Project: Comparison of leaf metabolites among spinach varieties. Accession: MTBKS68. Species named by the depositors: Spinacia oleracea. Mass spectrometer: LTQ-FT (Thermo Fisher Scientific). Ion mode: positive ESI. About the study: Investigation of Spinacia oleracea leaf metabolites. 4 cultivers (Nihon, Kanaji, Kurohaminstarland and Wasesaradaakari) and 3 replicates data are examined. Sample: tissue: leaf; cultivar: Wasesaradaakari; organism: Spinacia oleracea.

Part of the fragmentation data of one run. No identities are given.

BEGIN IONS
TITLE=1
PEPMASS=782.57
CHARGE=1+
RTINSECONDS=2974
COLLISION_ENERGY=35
261.37 8
282.89 5
390.78 4
453.19 13
459.20 9
497.55 8
500.29 13
502.37 100
504.23 30
516.94 8
518.47 17
520.37 22
549.39 46
589.52 5
599.16 5
668.61 16
715.43 36
746.38 33
END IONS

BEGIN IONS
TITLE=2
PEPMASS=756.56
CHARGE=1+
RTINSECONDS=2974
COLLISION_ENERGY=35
315.24 12
437.35 19
478.41 96
479.13 23
490.05 15
496.44 100
500.42 87
505.41 33
558.70 31
567.72 16
573.74 18
597.47 12
599.38 27
614.30 16
615.32 18
738.19 35
739.61 43
740.92 17
END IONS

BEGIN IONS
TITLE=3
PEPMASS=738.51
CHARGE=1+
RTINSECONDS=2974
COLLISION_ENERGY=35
597.46 100
END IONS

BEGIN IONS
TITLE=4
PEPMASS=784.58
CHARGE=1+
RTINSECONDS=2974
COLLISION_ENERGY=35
317.33 44
318.48 35
334.22 21
387.16 19
389.08 44
443.37 19
500.46 49
501.37 54
502.36 100
503.37 76
504.39 71
505.42 59
506.28 25
521.55 45
522.49 37
553.47 39
643.54 72
645.00 25
END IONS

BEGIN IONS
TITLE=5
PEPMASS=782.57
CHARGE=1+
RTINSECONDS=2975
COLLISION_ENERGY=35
243.38 10
266.98 8
349.17 5
385.24 6
424.25 23
498.51 16
500.61 68
502.25 100
504.60 50
520.29 62
522.68 18
571.23 13
589.58 11
662.31 22
722.48 8
750.67 68
754.51 15
764.48 22
END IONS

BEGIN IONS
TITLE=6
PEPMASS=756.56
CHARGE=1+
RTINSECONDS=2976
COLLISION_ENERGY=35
261.38 15
434.33 74
474.27 8
475.33 58
478.29 100
496.50 44
500.29 43
573.77 14
599.89 14
614.54 13
615.48 21
620.16 58
624.37 25
658.36 20
709.98 20
720.54 10
734.54 52
740.88 12
END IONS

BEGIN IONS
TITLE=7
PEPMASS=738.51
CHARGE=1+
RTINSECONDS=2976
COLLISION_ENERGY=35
597.35 100
END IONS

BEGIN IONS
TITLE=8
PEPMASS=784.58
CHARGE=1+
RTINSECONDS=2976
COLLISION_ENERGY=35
289.40 20
315.16 19
343.38 18
359.49 33
386.53 21
491.35 30
500.34 77
501.25 24
502.33 100
503.55 63
504.71 91
505.59 27
521.57 44
573.17 20
601.41 39
643.47 78
658.54 26
755.46 23
END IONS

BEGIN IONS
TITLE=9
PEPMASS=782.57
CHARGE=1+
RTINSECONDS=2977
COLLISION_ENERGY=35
369.25 19
395.30 11
462.53 20
499.97 100
502.13 52
504.56 36
516.11 9
520.31 69
522.18 72
535.06 19
597.18 10
599.22 21
641.36 14
671.35 10
686.40 10
697.26 10
723.18 14
764.53 15
END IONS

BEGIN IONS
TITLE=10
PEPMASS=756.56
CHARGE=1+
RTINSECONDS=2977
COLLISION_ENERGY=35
317.01 22
432.31 21
478.49 54
494.34 26
496.14 71
500.29 100
522.43 25
573.59 16
594.39 19
599.20 26
614.92 41
615.63 29
639.81 7
696.64 12
713.53 22
732.23 13
738.58 47
749.66 10
END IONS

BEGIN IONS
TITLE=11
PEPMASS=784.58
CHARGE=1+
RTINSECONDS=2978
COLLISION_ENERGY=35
311.16 13
317.26 18
335.42 20
364.76 12
463.11 15
500.54 18
501.61 19
504.36 71
521.56 17
523.32 24
553.48 100
573.60 19
591.82 17
643.74 91
671.18 25
741.60 25
765.25 14
766.36 19
END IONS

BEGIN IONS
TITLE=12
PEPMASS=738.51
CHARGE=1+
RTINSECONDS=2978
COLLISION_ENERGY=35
597.38 100
END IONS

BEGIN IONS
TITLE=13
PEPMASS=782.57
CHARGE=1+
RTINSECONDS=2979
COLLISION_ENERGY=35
304.05 24
385.15 50
472.33 60
502.38 43
504.29 57
518.10 24
518.76 23
520.23 100
522.79 33
571.42 30
573.63 32
589.65 21
599.67 29
641.15 29
671.35 17
694.45 48
695.69 18
722.08 20
END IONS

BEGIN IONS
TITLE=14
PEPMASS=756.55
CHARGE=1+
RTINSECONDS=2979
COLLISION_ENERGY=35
331.98 8
434.40 14
478.48 55
496.24 11
500.26 100
573.39 26
599.60 28
600.67 14
614.44 35
615.08 16
615.82 29
658.40 9
711.46 16
713.44 21
737.42 14
738.24 7
739.02 10
740.46 42
END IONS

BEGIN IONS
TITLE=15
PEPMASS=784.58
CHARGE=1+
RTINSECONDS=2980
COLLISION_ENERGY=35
313.16 10
317.26 27
469.38 11
500.32 41
501.76 29
502.39 38
503.69 38
504.49 44
505.47 27
520.30 39
522.07 22
523.49 12
553.39 28
599.50 15
643.35 100
681.64 24
738.24 13
765.55 11
END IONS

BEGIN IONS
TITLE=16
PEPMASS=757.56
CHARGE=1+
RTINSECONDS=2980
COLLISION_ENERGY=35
317.48 29
443.19 37
453.29 55
478.41 64
479.11 36
496.39 100
497.22 32
500.42 92
501.50 89
502.30 27
506.26 36
595.79 35
610.64 28
629.80 28
665.59 27
666.97 26
685.73 39
740.65 50
END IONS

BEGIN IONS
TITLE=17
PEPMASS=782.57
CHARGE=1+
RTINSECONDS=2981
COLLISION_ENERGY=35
283.55 25
357.88 34
385.52 45
493.40 23
500.23 40
502.29 100
503.47 34
504.38 71
517.87 66
520.39 68
561.35 77
589.37 30
599.51 32
687.21 23
722.62 23
723.42 53
762.43 19
764.61 22
END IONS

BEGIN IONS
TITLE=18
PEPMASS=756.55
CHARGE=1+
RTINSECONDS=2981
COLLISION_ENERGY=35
290.43 14
317.36 39
332.87 22
422.14 19
478.42 100
496.42 37
500.04 31
500.97 10
502.08 12
556.24 56
591.27 47
594.47 14
599.67 39
609.15 23
657.11 19
710.16 15
738.07 10
740.64 15
END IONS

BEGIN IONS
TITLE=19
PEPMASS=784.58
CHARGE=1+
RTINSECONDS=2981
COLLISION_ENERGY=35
317.19 60
319.20 100
350.79 47
391.01 34
484.60 24
501.12 38
502.64 61
503.42 66
504.35 91
505.12 31
506.06 43
520.25 65
522.62 29
599.56 58
643.57 31
644.86 35
683.30 33
781.02 27
END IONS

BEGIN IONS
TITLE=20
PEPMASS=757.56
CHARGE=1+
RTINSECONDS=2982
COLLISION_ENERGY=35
317.20 17
373.43 16
453.24 28
455.22 11
478.29 81
479.37 32
496.19 100
497.08 33
500.28 80
501.40 23
502.25 14
520.54 11
531.80 11
595.39 16
600.41 19
616.27 39
643.51 24
725.36 12
END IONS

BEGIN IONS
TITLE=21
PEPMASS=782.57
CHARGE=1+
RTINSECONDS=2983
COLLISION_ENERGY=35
313.43 24
315.23 34
459.26 64
500.06 100
502.69 48
504.15 69
518.46 62
520.39 62
522.40 57
532.41 60
539.92 41
584.51 27
599.60 67
684.89 83
711.42 34
723.61 31
762.58 25
765.40 28
END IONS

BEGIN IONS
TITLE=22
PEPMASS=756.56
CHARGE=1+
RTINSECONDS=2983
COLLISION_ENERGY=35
243.24 7
306.38 11
370.42 4
478.35 51
496.40 50
500.23 100
501.41 11
518.59 11
573.45 20
576.74 8
597.42 5
599.65 21
615.64 5
666.32 16
709.56 7
724.03 3
736.98 13
740.72 6
END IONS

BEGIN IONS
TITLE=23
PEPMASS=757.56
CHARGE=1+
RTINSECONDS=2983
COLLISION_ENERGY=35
275.47 27
311.46 64
317.51 42
477.22 35
478.25 100
479.22 29
496.34 70
500.49 96
501.39 32
502.29 27
554.08 76
573.55 28
574.56 40
579.06 30
637.11 24
696.37 30
714.04 27
740.61 37
END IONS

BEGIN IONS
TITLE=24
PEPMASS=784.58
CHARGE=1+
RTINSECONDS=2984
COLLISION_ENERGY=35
500.66 51
501.97 58
502.60 72
503.44 37
504.39 55
505.29 51
506.40 33
520.39 62
521.17 30
522.41 42
533.22 24
553.70 86
600.89 19
642.60 32
643.49 100
650.19 23
686.69 20
763.49 31
END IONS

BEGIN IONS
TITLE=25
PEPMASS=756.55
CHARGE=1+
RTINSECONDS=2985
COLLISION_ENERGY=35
317.42 19
322.29 25
330.42 25
424.37 25
478.19 43
492.22 18
496.29 78
500.15 72
505.24 34
573.68 28
599.52 26
614.25 40
615.36 100
697.18 21
712.55 40
724.25 19
732.84 28
740.38 20
END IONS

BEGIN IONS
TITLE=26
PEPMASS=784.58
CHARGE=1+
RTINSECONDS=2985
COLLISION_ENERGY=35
485.16 32
498.42 29
500.17 49
501.15 35
502.35 90
503.29 60
504.47 100
520.26 52
521.36 45
522.32 31
553.66 32
558.58 26
591.30 22
642.92 25
643.81 33
671.37 28
693.61 42
728.43 24
END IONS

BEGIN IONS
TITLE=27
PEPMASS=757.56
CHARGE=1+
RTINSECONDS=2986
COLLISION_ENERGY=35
435.39 33
453.07 19
475.39 23
478.42 100
479.38 44
496.27 74
497.35 60
500.37 93
501.34 37
562.23 30
574.66 17
587.79 15
605.05 26
616.30 29
629.47 29
645.30 14
723.86 22
739.36 38
END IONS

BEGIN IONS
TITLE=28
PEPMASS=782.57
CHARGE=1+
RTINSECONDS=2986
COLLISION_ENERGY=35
426.46 18
500.14 50
501.52 14
502.40 44
504.33 26
517.40 14
520.49 100
553.88 20
571.34 12
589.47 17
599.70 17
671.12 6
683.67 22
699.38 9
702.08 17
737.18 15
739.95 11
764.25 11
END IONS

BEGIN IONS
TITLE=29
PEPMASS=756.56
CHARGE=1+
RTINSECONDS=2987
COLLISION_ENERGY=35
307.27 24
478.27 100
479.43 14
496.37 44
500.59 37
518.33 18
521.63 25
573.54 19
599.29 17
614.48 18
615.79 20
679.85 34
694.91 24
712.83 39
738.07 18
738.68 22
739.29 18
740.39 15
END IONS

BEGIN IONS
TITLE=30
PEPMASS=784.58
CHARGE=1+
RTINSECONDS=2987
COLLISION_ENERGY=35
349.31 33
378.76 62
500.39 85
502.22 50
503.44 72
504.31 100
520.30 68
522.29 23
524.34 45
553.26 33
589.53 27
642.37 24
643.39 92
644.74 43
645.40 37
650.21 36
719.28 27
756.25 37
END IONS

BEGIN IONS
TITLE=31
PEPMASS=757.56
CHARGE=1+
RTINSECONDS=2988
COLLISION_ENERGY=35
453.34 13
478.59 33
479.41 14
496.19 36
497.37 26
500.34 100
501.41 38
503.68 18
505.50 10
519.26 9
575.01 9
596.41 19
599.53 35
615.46 12
616.55 16
700.57 11
711.97 9
720.63 10
END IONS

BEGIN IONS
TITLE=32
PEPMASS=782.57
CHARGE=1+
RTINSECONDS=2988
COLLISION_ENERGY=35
229.46 8
313.65 22
467.27 8
476.81 6
500.34 24
502.42 100
503.42 42
504.25 34
518.29 16
520.30 64
522.15 16
539.02 6
579.46 17
599.66 6
602.21 18
623.72 12
641.32 12
684.96 19
END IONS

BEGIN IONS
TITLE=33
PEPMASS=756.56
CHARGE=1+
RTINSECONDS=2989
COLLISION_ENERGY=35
307.18 25
317.29 45
345.21 61
478.02 39
496.26 97
500.33 100
573.54 91
594.54 41
599.45 41
600.72 77
614.11 31
615.63 72
697.56 36
713.35 43
728.12 84
738.58 88
739.93 62
740.58 62
END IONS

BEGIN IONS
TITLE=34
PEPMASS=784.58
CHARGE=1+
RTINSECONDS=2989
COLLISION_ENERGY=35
313.43 15
335.15 17
337.37 24
374.17 21
387.40 24
469.29 14
500.38 66
502.35 72
503.55 82
504.33 100
519.50 30
521.20 18
522.10 20
553.32 31
599.61 22
643.42 54
661.41 15
667.81 20
END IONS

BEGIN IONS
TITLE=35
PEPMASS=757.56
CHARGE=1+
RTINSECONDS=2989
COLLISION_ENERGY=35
317.21 67
347.43 17
369.08 18
418.17 26
478.40 67
479.46 40
483.62 29
496.31 100
500.40 95
526.16 37
553.63 38
574.61 15
615.59 22
639.22 15
695.88 30
738.84 28
739.47 57
741.83 23
END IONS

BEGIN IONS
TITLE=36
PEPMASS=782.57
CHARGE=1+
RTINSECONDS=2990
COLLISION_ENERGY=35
340.51 20
469.33 12
500.26 94
502.10 100
502.70 68
504.26 25
518.48 14
520.47 35
522.44 26
524.53 13
571.20 23
639.79 12
641.78 15
733.15 35
738.78 23
754.78 12
763.71 17
764.63 20
END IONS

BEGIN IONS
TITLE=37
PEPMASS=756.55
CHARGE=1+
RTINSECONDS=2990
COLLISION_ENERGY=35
426.20 18
427.07 14
478.37 100
496.16 75
500.34 94
555.88 14
558.72 25
573.33 14
599.21 75
615.49 29
628.38 26
698.70 33
710.64 23
733.58 25
737.17 13
738.77 44
739.74 12
740.47 50
END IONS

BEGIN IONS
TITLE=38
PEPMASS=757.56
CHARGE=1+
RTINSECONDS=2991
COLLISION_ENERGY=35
422.23 17
478.17 21
479.24 19
494.55 15
496.31 68
500.48 100
501.38 29
516.95 15
518.29 30
537.37 13
574.36 15
602.38 13
645.34 12
646.36 12
669.47 11
713.91 15
730.88 12
741.71 12
END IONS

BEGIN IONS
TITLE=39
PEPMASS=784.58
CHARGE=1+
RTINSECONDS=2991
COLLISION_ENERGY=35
331.08 19
387.42 23
500.45 44
501.41 29
502.16 63
503.34 76
504.71 91
505.50 36
520.32 26
521.58 47
522.60 17
531.36 15
553.34 44
599.29 15
642.61 34
643.42 100
644.11 14
755.52 12
END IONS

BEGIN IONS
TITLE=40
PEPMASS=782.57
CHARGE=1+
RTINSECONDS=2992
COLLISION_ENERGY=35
283.26 11
335.43 11
385.33 7
500.24 37
502.38 100
504.30 11
518.17 15
520.48 23
589.46 11
599.04 17
627.57 7
640.95 10
652.99 6
737.52 22
738.56 14
750.09 14
762.60 17
764.99 7
END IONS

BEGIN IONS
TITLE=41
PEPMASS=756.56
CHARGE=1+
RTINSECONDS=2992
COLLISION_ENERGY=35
452.11 11
470.12 6
473.37 15
478.38 55
495.63 24
496.48 100
500.23 17
505.17 10
565.48 7
575.36 6
597.59 29
599.63 7
614.58 13
615.47 24
697.24 17
729.18 13
737.50 13
739.68 23
END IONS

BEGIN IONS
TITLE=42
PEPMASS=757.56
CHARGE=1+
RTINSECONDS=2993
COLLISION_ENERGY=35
351.39 16
422.14 19
478.35 64
496.38 38
497.31 35
500.25 100
501.38 25
573.53 33
600.48 33
615.92 18
620.97 29
629.38 12
674.37 11
683.37 18
739.54 11
740.82 12
745.43 11
749.07 26
END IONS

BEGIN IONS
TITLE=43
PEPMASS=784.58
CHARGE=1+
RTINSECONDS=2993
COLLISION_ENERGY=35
275.26 15
387.38 26
485.40 33
500.41 27
502.40 58
503.30 31
504.36 34
505.30 43
518.50 17
520.43 32
521.96 17
523.19 19
553.42 77
556.21 21
590.56 28
615.99 16
643.39 100
644.29 20
END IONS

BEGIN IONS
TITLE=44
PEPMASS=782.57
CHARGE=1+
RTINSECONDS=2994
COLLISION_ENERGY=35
425.15 13
443.44 16
446.11 15
500.66 13
502.13 59
504.36 100
520.15 46
522.47 57
526.56 19
553.41 6
571.12 11
576.66 66
582.32 23
599.68 14
613.18 9
641.06 16
702.76 16
757.17 16
END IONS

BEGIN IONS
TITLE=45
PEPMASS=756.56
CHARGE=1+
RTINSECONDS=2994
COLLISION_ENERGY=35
279.24 7
307.45 7
454.29 17
478.41 100
496.54 39
500.55 61
501.60 6
502.51 7
520.58 7
572.82 6
600.68 10
615.43 58
639.06 28
709.66 7
712.27 40
739.48 5
740.27 26
741.73 5
END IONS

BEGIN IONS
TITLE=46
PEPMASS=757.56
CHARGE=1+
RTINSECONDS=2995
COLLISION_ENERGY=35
319.14 43
417.26 63
453.20 65
477.98 96
479.74 57
496.32 100
500.50 98
501.30 89
503.32 49
519.20 58
573.20 30
574.51 30
595.55 33
611.83 48
645.39 27
684.70 54
725.09 37
726.66 45
END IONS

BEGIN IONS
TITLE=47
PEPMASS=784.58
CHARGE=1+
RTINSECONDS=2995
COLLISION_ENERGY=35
336.72 24
359.42 18
485.11 13
488.35 29
497.47 13
500.43 20
501.59 13
502.46 62
503.45 21
504.39 85
519.65 25
520.31 19
521.39 39
522.55 16
553.37 16
589.73 16
643.57 100
644.43 41
END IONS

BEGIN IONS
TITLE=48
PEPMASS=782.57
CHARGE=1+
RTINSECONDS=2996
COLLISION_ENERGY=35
335.24 26
336.34 26
418.41 27
445.59 24
461.17 17
469.26 23
500.39 90
502.26 61
504.38 79
520.28 100
522.42 88
531.24 29
553.58 29
589.53 46
599.41 84
641.58 32
653.67 26
764.94 28
END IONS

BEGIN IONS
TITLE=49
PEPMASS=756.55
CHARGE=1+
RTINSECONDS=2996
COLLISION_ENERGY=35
317.00 45
478.25 100
493.98 14
496.25 48
496.86 25
500.42 65
590.78 14
599.57 28
614.88 15
615.49 18
632.56 18
701.50 17
704.65 32
717.84 31
736.22 36
739.63 30
740.55 32
741.64 19
END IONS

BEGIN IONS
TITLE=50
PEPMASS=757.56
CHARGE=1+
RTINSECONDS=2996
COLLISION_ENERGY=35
317.44 33
400.76 27
453.27 18
478.18 22
479.53 48
496.21 76
500.40 100
501.29 13
503.38 15
513.26 11
573.91 25
600.62 12
615.49 29
628.99 14
712.90 15
739.85 11
740.47 21
741.93 14
END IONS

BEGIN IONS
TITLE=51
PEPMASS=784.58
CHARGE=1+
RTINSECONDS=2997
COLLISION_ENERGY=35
358.87 35
441.23 31
469.16 40
500.52 88
502.29 89
503.32 56
504.35 91
505.43 38
520.26 79
522.44 29
553.38 100
583.57 24
642.75 45
643.49 70
644.65 54
671.75 39
739.69 24
766.34 27
END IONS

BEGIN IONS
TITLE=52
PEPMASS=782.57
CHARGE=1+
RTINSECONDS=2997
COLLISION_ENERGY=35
264.29 11
339.21 10
461.44 16
490.72 12
500.34 32
502.42 100
504.09 13
504.71 22
518.38 30
520.40 45
522.33 39
538.37 22
575.76 21
589.19 35
640.20 13
641.51 37
723.37 11
739.07 12
END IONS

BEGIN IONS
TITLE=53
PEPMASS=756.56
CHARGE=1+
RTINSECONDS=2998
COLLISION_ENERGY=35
221.04 20
468.44 18
475.36 18
478.47 51
496.23 93
500.36 100
567.16 27
573.68 14
593.44 29
599.28 15
613.74 20
614.38 15
615.21 17
693.30 15
709.62 19
737.95 38
738.60 27
740.70 22
END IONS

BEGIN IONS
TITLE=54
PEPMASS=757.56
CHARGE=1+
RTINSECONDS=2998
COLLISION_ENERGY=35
299.63 13
387.37 12
435.41 13
453.25 17
478.41 79
479.29 24
496.27 33
497.38 12
500.27 100
501.27 22
519.23 30
589.40 13
599.07 26
600.62 15
629.56 25
739.78 30
740.64 14
741.91 12
END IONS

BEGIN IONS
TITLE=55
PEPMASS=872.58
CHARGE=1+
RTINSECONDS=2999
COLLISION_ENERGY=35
533.28 39
534.30 58
561.23 2
562.24 2
592.25 11
593.30 80
594.28 100
812.45 1
END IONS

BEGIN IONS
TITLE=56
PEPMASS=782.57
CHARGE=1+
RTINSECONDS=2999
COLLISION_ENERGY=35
335.45 27
408.21 19
487.33 42
500.46 60
502.44 63
504.26 80
505.18 49
518.36 19
520.58 48
522.60 26
553.22 100
573.42 38
580.24 28
599.56 75
610.47 99
726.51 15
727.43 30
764.54 29
END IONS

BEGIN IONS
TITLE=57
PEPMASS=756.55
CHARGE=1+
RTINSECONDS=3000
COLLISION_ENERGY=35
304.95 14
313.28 36
317.21 42
476.30 38
478.35 100
491.46 16
496.30 80
500.34 58
520.51 14
593.58 22
599.35 25
609.57 18
614.97 33
615.58 15
710.22 23
738.43 45
739.65 43
740.49 16
END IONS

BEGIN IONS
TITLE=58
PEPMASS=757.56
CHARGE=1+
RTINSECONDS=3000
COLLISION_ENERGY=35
319.32 39
456.38 36
475.45 39
478.37 22
479.45 21
496.40 81
500.23 77
501.46 47
502.43 35
504.92 25
519.29 27
573.53 67
600.29 37
616.51 71
617.46 22
685.36 35
739.23 100
742.55 86
END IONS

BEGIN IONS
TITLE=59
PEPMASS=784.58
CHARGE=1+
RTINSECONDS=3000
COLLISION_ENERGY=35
437.16 26
462.38 16
471.40 12
501.26 30
502.34 55
503.19 44
504.09 22
505.49 36
520.36 16
521.24 11
534.20 21
553.45 56
556.33 13
615.30 11
643.44 100
671.61 14
741.40 12
766.63 20
END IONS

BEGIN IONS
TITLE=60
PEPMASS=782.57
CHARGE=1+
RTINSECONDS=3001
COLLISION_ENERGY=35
335.38 12
339.29 10
443.14 21
451.99 11
497.76 16
500.25 61
502.40 100
504.51 22
520.47 36
522.44 18
528.32 21
552.54 11
571.28 9
599.36 32
643.33 17
715.58 10
754.52 13
764.69 9
END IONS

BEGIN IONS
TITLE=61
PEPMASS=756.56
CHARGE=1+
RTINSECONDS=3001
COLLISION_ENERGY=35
319.10 7
435.35 8
441.84 11
478.31 54
494.23 10
496.19 31
500.36 100
518.43 18
573.44 16
575.14 22
599.80 14
601.21 20
670.42 6
713.14 9
715.33 5
725.48 7
738.15 19
740.54 10
END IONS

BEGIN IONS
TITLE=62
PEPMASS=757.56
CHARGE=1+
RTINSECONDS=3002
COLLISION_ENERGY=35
461.61 21
478.39 55
496.24 100
500.33 66
501.22 57
503.34 17
515.16 19
518.30 16
519.39 23
574.54 31
595.48 21
599.77 36
600.53 22
602.70 28
616.46 17
734.99 34
738.90 24
740.55 32
END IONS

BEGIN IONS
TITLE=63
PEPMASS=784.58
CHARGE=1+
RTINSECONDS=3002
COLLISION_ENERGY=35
462.55 20
485.52 22
492.50 29
500.38 24
501.19 31
502.19 82
504.39 53
505.39 54
506.24 41
522.20 41
523.37 16
553.32 78
597.79 15
642.23 18
643.59 100
645.41 14
686.40 14
725.57 16
END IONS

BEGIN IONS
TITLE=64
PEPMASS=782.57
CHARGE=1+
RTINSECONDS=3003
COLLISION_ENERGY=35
325.35 63
419.68 17
443.72 45
461.57 48
475.50 11
500.18 77
502.24 100
519.13 15
522.68 38
560.59 25
585.11 16
603.03 23
610.49 19
685.15 32
722.02 50
739.42 28
764.26 45
765.45 13
END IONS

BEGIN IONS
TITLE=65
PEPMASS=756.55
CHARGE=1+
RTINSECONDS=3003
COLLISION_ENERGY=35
363.47 43
425.13 14
478.26 33
496.15 45
500.32 100
503.27 19
530.50 41
547.21 42
573.59 65
599.53 33
613.42 23
615.45 31
673.55 14
712.22 52
724.30 43
738.48 14
739.47 26
740.78 13
END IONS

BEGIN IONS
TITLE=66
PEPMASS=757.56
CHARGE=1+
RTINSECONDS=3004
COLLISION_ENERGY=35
478.19 36
496.45 73
497.39 30
500.40 100
501.38 67
518.61 49
519.44 21
574.66 20
600.14 37
615.14 16
628.31 30
629.31 36
669.67 71
702.39 38
716.17 21
739.23 40
740.43 21
741.48 17
END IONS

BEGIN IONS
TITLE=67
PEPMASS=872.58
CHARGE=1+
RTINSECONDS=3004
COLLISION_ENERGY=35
533.22 41
534.26 59
561.32 1
562.33 2
592.38 19
593.24 70
594.24 100
END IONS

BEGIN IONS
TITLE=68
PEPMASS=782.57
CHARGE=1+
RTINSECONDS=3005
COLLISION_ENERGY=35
317.37 46
328.54 24
385.44 65
397.24 26
467.36 54
502.36 77
503.33 26
504.68 70
520.29 45
522.26 50
589.64 100
599.27 25
601.42 30
679.49 23
681.48 44
702.51 50
733.62 44
765.52 21
END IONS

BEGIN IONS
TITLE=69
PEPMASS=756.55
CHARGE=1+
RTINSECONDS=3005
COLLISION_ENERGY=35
331.26 16
453.42 12
478.21 100
496.11 58
499.30 13
500.49 46
501.16 16
518.56 19
556.82 14
613.56 30
614.82 34
615.57 33
616.68 14
709.60 19
724.33 13
725.67 14
739.33 31
740.49 18
END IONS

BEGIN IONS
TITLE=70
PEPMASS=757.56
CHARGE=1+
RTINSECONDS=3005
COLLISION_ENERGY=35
269.70 30
317.18 35
421.77 21
453.29 28
475.65 35
478.20 38
479.46 29
495.19 24
496.30 88
500.17 100
501.30 40
519.52 27
573.68 24
589.94 36
594.39 24
616.43 23
732.22 28
739.24 28
END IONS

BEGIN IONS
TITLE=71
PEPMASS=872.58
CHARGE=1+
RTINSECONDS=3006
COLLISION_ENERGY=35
533.25 37
534.24 55
561.24 2
562.29 2
592.35 15
593.28 68
594.28 100
812.59 1
END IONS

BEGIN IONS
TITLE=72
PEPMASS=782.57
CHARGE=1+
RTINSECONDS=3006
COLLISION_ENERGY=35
416.30 24
469.43 26
482.90 18
500.29 70
502.33 76
518.41 40
520.18 50
522.40 94
526.02 56
553.20 17
571.37 100
572.71 18
589.70 37
599.47 18
670.65 23
695.75 29
760.37 28
761.38 26
END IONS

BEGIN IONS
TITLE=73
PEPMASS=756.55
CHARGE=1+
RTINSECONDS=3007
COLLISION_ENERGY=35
283.37 10
318.36 18
476.29 14
478.36 100
496.42 37
500.39 88
502.29 20
557.92 12
573.53 11
574.56 22
593.39 7
596.64 8
601.32 9
615.22 13
665.62 20
737.61 14
738.93 9
740.61 42
END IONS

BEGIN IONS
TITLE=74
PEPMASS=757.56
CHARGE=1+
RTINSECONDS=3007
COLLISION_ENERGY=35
275.19 15
478.40 37
479.40 24
491.21 11
496.33 100
500.29 82
501.28 27
502.40 9
518.17 19
519.35 22
573.64 12
574.50 10
616.91 10
658.46 10
699.36 14
703.52 16
740.69 35
741.46 11
END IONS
